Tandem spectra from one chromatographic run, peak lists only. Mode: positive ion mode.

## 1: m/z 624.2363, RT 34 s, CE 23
103.982  87% / 239.095  100% / 382.680  98% / 507.958  85% / 530.696  84% / 601.429  97% / 618.706  95%.

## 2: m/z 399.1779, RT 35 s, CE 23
78.503  2% / 81.020  2% / 85.285  2% / 139.301  3% / 189.473  2% / 252.778  3% / 399.178  100%.

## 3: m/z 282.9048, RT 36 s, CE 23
51.935  96% / 64.947  100% / 65.997  82%.

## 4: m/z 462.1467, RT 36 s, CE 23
74.031  98% / 82.059  89% / 202.939  100% / 242.791  84% / 277.302  94% / 285.880  88% / 342.188  88%.

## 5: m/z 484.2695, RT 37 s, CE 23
83.964  42% / 395.669  35% / 465.851  39% / 484.275  100%.

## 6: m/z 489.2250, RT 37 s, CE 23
128.876  8% / 155.901  9% / 189.834  8% / 238.201  9% / 264.296  8% / 489.225  100%.

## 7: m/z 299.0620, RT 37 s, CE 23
70.906  76% / 146.172  71% / 299.061  100%.

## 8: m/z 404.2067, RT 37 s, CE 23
64.195  76% / 66.051  75% / 75.679  88% / 86.421  80% / 109.678  83% / 121.727  100% / 240.361  79% / 243.466  78% / 365.286  92%.

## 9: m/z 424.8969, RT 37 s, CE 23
219.051  97% / 255.994  99% / 371.944  100%.

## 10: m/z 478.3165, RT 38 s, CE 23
59.974  72% / 86.027  89% / 103.990  75% / 138.821  81% / 247.797  81% / 324.350  98% / 352.001  89% / 381.464  100%.

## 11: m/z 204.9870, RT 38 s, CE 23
54.049  13% / 88.978  30% / 162.052  14% / 203.085  63% / 204.987  100%.

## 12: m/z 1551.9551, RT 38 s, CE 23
167.241  79% / 191.201  95% / 217.622  95% / 227.160  82% / 422.412  91% / 565.679  88% / 580.482  100% / 624.709  92% / 979.289  90%.

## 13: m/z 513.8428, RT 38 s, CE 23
56.980  100% / 58.988  87% / 107.854  94% / 131.309  95%.

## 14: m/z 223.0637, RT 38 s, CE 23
169.900  11% / 181.036  11% / 223.063  100%.

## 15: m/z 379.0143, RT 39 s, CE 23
54.528  86% / 65.914  98% / 125.623  100% / 139.622  81% / 147.676  85% / 170.960  90% / 177.176  89% / 234.356  91% / 269.490  81%.

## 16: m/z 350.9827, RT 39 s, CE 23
90.977  34% / 108.934  16% / 117.945  16% / 177.199  20% / 203.086  100% / 282.904  28% / 323.767  16%.

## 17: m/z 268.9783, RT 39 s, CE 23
65.724  89% / 94.440  100% / 100.628  83% / 109.668  99% / 158.004  86%.

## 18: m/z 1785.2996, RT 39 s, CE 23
150.441  73% / 152.579  77% / 390.135  92% / 565.323  89% / 623.432  100% / 639.151  92% / 702.537  92%.

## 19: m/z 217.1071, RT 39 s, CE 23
52.070  18% / 137.903  18% / 141.881  17% / 153.871  15% / 155.070  31% / 217.107  100%.

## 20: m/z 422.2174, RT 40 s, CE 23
52.932  73% / 52.986  100% / 88.978  99% / 114.151  82% / 164.018  68% / 328.358  84%.

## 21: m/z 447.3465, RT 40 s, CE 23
207.219  84% / 228.128  100% / 233.915  95% / 422.202  91%.

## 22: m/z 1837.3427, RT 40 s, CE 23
165.850  87% / 259.843  78% / 489.756  76% / 494.210  74% / 884.386  86% / 1483.558  98% / 1624.771  100%.

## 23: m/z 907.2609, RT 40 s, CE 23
101.580  54% / 109.547  62% / 132.329  64% / 159.260  63% / 198.724  65% / 267.584  58% / 291.479  69% / 329.664  68% / 355.069  100% / 883.417  94%.

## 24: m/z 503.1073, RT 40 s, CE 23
67.962  22% / 129.962  25% / 149.046  39% / 167.055  24% / 192.821  27% / 281.051  36% / 299.061  100% / 322.862  23% / 359.030  31% / 415.035  55%.

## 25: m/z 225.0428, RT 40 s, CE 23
61.084  27% / 88.978  33% / 208.123  26% / 208.832  30% / 225.043  100%.

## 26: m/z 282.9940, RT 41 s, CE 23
50.995  100% / 153.107  79% / 199.849  78% / 216.867  73%.

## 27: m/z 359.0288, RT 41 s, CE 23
76.010  84% / 104.005  85% / 147.852  94% / 270.054  92% / 336.042  87% / 343.150  100%.

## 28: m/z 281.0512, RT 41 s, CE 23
64.911  42% / 64.946  44% / 70.078  41% / 281.051  100%.

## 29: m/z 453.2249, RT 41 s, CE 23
58.999  32% / 234.226  37% / 345.028  33% / 392.939  33% / 453.225  100%.

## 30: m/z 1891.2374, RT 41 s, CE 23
188.965  88% / 323.750  87% / 353.640  82% / 402.819  95% / 520.692  98% / 551.934  100% / 557.219  92% / 628.595  94% / 1378.758  98% / 1699.588  87%.

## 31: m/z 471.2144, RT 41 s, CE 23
82.041  22% / 150.979  22% / 152.145  24% / 192.856  25% / 209.900  21% / 243.884  21% / 310.935  22% / 383.879  23% / 437.006  22% / 471.214  100%.

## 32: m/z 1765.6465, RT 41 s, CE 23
199.525  87% / 280.049  86% / 312.503  83% / 436.786  93% / 536.744  92% / 662.148  86% / 749.773  90% / 1054.387  100% / 1102.704  94% / 1352.680  90%.

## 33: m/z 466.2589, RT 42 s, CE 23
92.929  100% / 198.993  86% / 224.131  84% / 283.290  90% / 334.407  89%.

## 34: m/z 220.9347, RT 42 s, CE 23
89.961  19% / 90.977  100% / 96.887  18%.

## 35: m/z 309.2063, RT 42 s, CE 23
53.048  81% / 150.948  82% / 169.187  79% / 251.094  100% / 279.791  86%.

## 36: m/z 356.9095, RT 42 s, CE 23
54.936  99% / 205.231  83% / 208.172  91% / 285.979  100%.

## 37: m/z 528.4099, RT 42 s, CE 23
64.124  96% / 84.749  89% / 103.009  92% / 114.691  100% / 147.704  97% / 171.535  89% / 209.940  91% / 210.459  86% / 279.680  92% / 413.281  100%.

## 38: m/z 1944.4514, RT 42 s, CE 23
158.499  85% / 221.566  75% / 232.726  77% / 291.408  79% / 324.308  85% / 336.141  81% / 378.715  77% / 451.472  100% / 911.311  88% / 1091.375  91%.

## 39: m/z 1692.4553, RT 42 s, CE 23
161.447  77% / 233.118  86% / 268.313  78% / 282.540  100% / 295.612  81% / 459.967  79% / 460.064  84% / 607.281  97% / 688.614  80%.

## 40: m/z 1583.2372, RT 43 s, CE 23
384.910  90% / 609.437  71% / 869.359  88% / 913.443  87% / 1018.652  86% / 1551.234  100%.

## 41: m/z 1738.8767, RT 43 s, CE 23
171.050  73% / 179.502  66% / 245.120  100% / 279.575  70% / 407.800  69% / 692.855  68% / 696.213  76% / 903.318  67% / 932.067  72%.

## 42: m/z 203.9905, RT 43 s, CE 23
61.933  13% / 131.121  14% / 203.990  100%.

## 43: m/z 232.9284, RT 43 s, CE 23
87.021  86% / 145.020  93% / 162.126  100%.

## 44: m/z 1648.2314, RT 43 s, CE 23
191.002  73% / 192.732  77% / 202.163  87% / 209.194  90% / 247.203  77% / 257.223  88% / 258.689  74% / 521.539  87% / 1028.759  100%.

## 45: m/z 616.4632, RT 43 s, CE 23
89.060  87% / 130.892  100% / 171.854  94% / 175.858  76% / 217.245  81% / 308.068  88% / 548.652  90%.

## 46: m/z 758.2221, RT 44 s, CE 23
221.085  18% / 239.095  17% / 281.051  34% / 299.062  100% / 341.019  12% / 355.070  43% / 359.028  38% / 415.037  43% / 429.089  48% / 503.108  60%.

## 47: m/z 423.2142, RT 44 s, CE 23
144.093  7% / 182.017  8% / 288.280  9% / 352.981  10% / 403.299  8% / 423.214  100%.

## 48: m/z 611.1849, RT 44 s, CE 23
221.085  9% / 239.095  14% / 241.058  7% / 282.050  7% / 299.061  10% / 355.071  70% / 356.071  100% / 490.056  8% / 502.393  8% / 611.184  11%.

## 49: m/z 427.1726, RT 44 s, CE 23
237.153  18% / 237.934  16% / 238.226  19% / 427.173  100%.

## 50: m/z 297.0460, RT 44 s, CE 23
51.766  28% / 58.847  27% / 87.710  31% / 88.362  30% / 88.978  36% / 107.768  29% / 114.497  29% / 136.295  30% / 155.743  32% / 297.046  100%.

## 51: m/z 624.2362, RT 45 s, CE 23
102.927  64% / 183.095  65% / 202.066  100% / 239.095  69% / 295.104  89% / 299.120  65% / 370.989  64% / 378.002  67% / 610.895  78%.

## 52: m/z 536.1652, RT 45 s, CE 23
80.062  26% / 165.198  29% / 213.851  26% / 221.909  30% / 221.968  27% / 281.050  30% / 299.062  100% / 326.179  27% / 415.037  43% / 503.108  51%.

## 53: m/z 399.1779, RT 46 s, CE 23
54.431  3% / 60.109  3% / 71.597  3% / 74.560  3% / 117.433  3% / 139.125  3% / 179.261  3% / 297.255  3% / 325.545  3% / 399.178  100%.

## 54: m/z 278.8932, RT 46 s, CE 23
77.989  86% / 88.956  97% / 125.862  89% / 132.105  100%.

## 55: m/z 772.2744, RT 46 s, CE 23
80.948  100% / 154.197  99% / 314.041  88% / 453.486  90% / 453.526  93% / 540.774  88% / 657.913  91% / 725.014  96% / 742.448  89%.

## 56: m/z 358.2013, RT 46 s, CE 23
58.066  100%.

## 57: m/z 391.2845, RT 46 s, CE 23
51.830  81% / 59.167  82% / 66.529  91% / 75.634  86% / 78.867  83% / 83.419  86% / 212.057  100% / 212.085  100% / 231.080  96%.

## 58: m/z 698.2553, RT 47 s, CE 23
102.875  36% / 122.110  35% / 239.095  44% / 295.103  100% / 299.059  42% / 369.124  83% / 492.876  35% / 615.760  41% / 616.455  44% / 650.062  39%.

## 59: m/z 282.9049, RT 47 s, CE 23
63.920  100% / 245.723  79%.

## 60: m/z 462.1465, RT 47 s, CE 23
107.141  99% / 119.070  88% / 131.940  85% / 132.918  85% / 140.084  100% / 398.095  94% / 400.932  94%.

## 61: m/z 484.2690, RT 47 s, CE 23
93.961  49% / 98.953  41% / 148.037  48% / 148.174  55% / 207.937  45% / 271.023  45% / 391.709  67% / 484.273  100%.

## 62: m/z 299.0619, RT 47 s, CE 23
62.960  44% / 102.122  44% / 117.010  46% / 299.062  100%.

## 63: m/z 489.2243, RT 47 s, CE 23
126.070  9% / 252.152  10% / 362.107  9% / 400.984  13% / 416.700  8% / 469.910  10% / 489.226  100%.

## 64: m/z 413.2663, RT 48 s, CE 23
55.964  13% / 66.034  15% / 88.978  16% / 119.149  16% / 122.947  16% / 173.801  16% / 268.972  15% / 281.021  15% / 413.267  100%.

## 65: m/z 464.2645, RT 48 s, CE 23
82.984  76% / 119.932  100% / 307.896  81% / 451.084  89%.

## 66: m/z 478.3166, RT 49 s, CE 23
65.927  84% / 114.901  83% / 123.956  100% / 340.675  91%.

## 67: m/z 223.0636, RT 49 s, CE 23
96.103  12% / 111.957  12% / 223.064  100%.

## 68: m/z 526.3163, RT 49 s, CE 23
59.616  82% / 102.865  100% / 112.804  88% / 202.364  87% / 287.473  99% / 370.312  92% / 498.230  96%.

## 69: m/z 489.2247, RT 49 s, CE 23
65.156  94% / 75.933  100% / 86.494  90% / 120.694  79% / 141.173  84% / 203.410  80% / 220.599  97%.

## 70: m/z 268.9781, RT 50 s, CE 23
53.494  89% / 69.752  98% / 72.297  100% / 85.958  92% / 157.258  92% / 171.512  98% / 178.630  89%.

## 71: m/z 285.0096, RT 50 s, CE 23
56.902  79% / 104.152  100% / 180.495  87% / 185.517  82%.

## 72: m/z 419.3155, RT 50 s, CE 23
89.971  80% / 102.087  91% / 110.851  77% / 188.070  98% / 231.741  100% / 269.319  77%.

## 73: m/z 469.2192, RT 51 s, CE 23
72.970  32% / 80.905  36% / 104.121  41% / 111.133  38% / 298.267  36% / 317.942  40% / 370.818  31% / 405.222  34% / 469.220  100%.

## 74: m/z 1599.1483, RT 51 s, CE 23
478.727  82% / 483.791  77% / 583.158  83% / 598.823  95% / 941.677  100%.

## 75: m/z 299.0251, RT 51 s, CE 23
52.267  85% / 57.370  99% / 72.617  88% / 94.459  86% / 116.188  92% / 116.202  96% / 135.356  100%.

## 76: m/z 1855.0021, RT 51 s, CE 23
177.448  93% / 214.159  100% / 244.225  85% / 301.790  97% / 382.992  84% / 560.807  87% / 1574.562  89%.

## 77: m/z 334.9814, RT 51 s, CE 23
85.009  63% / 87.067  60% / 205.024  100% / 225.092  55% / 269.283  75%.

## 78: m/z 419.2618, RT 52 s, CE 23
53.677  74% / 63.372  80% / 65.171  72% / 65.698  76% / 107.925  71% / 114.654  69% / 118.555  82% / 149.259  100% / 246.068  84% / 336.502  72%.

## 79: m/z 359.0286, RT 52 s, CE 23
53.010  97% / 62.999  99% / 163.167  90% / 227.158  94% / 302.880  94% / 345.291  100% / 345.782  97%.

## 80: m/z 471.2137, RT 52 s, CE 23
59.921  24% / 81.084  20% / 111.006  21% / 122.983  25% / 124.916  22% / 228.932  20% / 444.265  23% / 471.214  100%.

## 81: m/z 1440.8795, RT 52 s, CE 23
216.231  95% / 614.781  87% / 690.081  98% / 820.364  98% / 1155.389  95% / 1248.277  100%.

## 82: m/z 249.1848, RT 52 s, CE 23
54.363  45% / 61.892  48% / 63.188  45% / 71.598  40% / 74.414  46% / 100.779  48% / 104.464  38% / 136.011  42% / 215.533  46% / 249.185  100%.

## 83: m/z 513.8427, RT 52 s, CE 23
90.022  94% / 115.961  83% / 124.048  92% / 150.838  100% / 177.125  88% / 185.109  81% / 298.810  100%.

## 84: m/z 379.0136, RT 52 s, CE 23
54.339  85% / 57.320  89% / 61.301  87% / 77.317  91% / 121.818  100% / 185.203  74% / 209.500  87% / 275.153  98% / 300.585  82%.

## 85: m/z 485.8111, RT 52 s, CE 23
76.101  100% / 80.068  79% / 266.193  88% / 270.155  84% / 292.285  93% / 311.822  78% / 374.029  90%.

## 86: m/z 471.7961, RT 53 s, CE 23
78.003  84% / 160.995  90% / 198.124  85% / 242.995  85% / 371.241  100% / 371.857  88%.

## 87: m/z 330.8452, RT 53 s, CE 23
75.287  74% / 79.966  71% / 146.677  100% / 247.605  65%.

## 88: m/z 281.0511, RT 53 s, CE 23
58.888  37% / 166.837  32% / 241.106  38% / 281.051  100%.

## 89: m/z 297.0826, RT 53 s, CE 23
52.230  81% / 60.652  76% / 61.312  81% / 61.987  78% / 110.367  100% / 216.490  87%.

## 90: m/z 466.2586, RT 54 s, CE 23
50.724  92% / 52.977  83% / 58.690  76% / 62.494  82% / 87.724  100% / 95.253  99% / 106.637  90% / 120.516  84% / 176.898  98%.

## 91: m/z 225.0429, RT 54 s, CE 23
60.995  26% / 81.049  23% / 88.978  28% / 225.043  100%.

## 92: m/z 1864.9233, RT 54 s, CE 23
172.418  92% / 188.995  76% / 222.800  80% / 584.064  84% / 896.090  83% / 1177.912  97% / 1369.867  73% / 1770.879  100% / 1853.739  96%.

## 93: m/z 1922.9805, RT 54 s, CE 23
161.336  75% / 175.887  62% / 202.090  100% / 265.128  59% / 505.686  57% / 848.924  54% / 885.075  85%.

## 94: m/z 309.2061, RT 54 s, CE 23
74.667  81% / 76.098  96% / 81.816  95% / 89.506  92% / 100.131  93% / 101.389  81% / 102.843  83% / 123.432  100% / 188.526  86% / 227.325  88%.

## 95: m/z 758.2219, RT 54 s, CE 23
221.085  15% / 239.095  16% / 281.051  39% / 299.062  100% / 341.019  13% / 355.070  37% / 359.029  31% / 415.036  45% / 429.089  67% / 503.107  58%.

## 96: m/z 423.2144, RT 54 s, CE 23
75.104  8% / 94.926  8% / 97.901  8% / 98.894  7% / 122.893  7% / 199.074  7% / 245.073  7% / 257.307  8% / 385.807  10% / 423.215  100%.

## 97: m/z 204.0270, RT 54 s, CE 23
64.896  12% / 164.974  13% / 180.084  11% / 204.027  100%.

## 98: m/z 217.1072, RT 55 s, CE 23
53.986  17% / 58.928  15% / 66.086  16% / 73.036  17% / 140.981  15% / 217.107  100%.

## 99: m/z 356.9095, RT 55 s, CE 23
53.990  45% / 68.010  44% / 73.047  74% / 91.057  96% / 142.907  46% / 163.895  47% / 196.960  46% / 234.805  44% / 285.010  56% / 287.007  100%.

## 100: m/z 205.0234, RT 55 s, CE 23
112.853  8% / 125.134  8% / 205.023  100%.

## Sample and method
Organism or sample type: Homo sapiens
MS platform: Thermo Orbitrap Exploris 240
Material: cultured fibroblast cells
Treatment: mock infection
Strain: HFF-hTERT fibroblasts
Time: 24 hours post infection
Run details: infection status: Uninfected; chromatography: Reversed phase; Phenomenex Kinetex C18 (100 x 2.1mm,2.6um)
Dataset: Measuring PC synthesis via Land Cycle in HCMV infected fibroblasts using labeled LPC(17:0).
